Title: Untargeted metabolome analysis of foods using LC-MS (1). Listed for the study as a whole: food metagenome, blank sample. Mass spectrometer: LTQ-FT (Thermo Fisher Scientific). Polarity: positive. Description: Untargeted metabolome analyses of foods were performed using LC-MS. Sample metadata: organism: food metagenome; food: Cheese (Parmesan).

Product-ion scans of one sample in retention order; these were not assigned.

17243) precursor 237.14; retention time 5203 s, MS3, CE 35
108.9669/0.045
123.1189/0.034
135.0981/0.037
137.0616/0.031
149.2599/0.033
163.1042/0.065
219.1828/1.000

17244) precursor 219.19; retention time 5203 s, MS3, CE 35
107.0212/0.133
109.0217/0.263
121.0539/0.270
123.0713/0.539
135.0355/0.920
137.1061/0.359
149.1048/0.755
163.1501/1.000
177.0905/0.693
191.3062/0.365

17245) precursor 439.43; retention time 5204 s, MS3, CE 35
136.8022/0.376
155.0470/0.821
211.0434/1.000
239.1826/0.430
271.9687/0.163

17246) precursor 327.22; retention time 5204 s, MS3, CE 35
94.9779/0.034
98.8884/0.089
109.1102/0.112
127.1301/0.071
155.0538/1.000
176.5246/0.040

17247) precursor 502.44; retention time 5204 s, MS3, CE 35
162.6598/0.049
177.0506/0.037
184.0103/0.038
264.1984/0.361
348.4728/0.082
443.3203/1.000
456.2597/0.030

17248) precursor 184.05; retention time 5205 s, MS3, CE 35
85.9352/1.000
124.9490/0.339

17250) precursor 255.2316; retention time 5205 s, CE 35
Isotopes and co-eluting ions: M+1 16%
157.1289/0.065
171.0207/0.071
185.1106/0.056
199.1478/0.037
219.2068/0.242
237.2012/1.000

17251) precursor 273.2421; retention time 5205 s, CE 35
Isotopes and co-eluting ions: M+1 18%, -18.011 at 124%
129.1142/0.152
227.9469/0.109
245.0325/0.084
255.0044/1.000

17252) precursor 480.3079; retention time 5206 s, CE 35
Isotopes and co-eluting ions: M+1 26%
339.3437/1.000
462.1940/0.075

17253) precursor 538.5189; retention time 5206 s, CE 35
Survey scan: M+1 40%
520.5428/1.000

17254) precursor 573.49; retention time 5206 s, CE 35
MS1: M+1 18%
299.2697/0.227
327.3387/0.813
328.3530/0.374
355.3710/0.245
383.3344/0.344
384.3402/0.238
388.4264/0.208
411.4931/0.287
439.4459/1.000
440.5031/0.627

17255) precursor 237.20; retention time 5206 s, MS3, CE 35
123.0783/0.041
135.0318/0.040
137.0281/0.039
149.1235/0.061
163.1133/0.067
219.1723/1.000
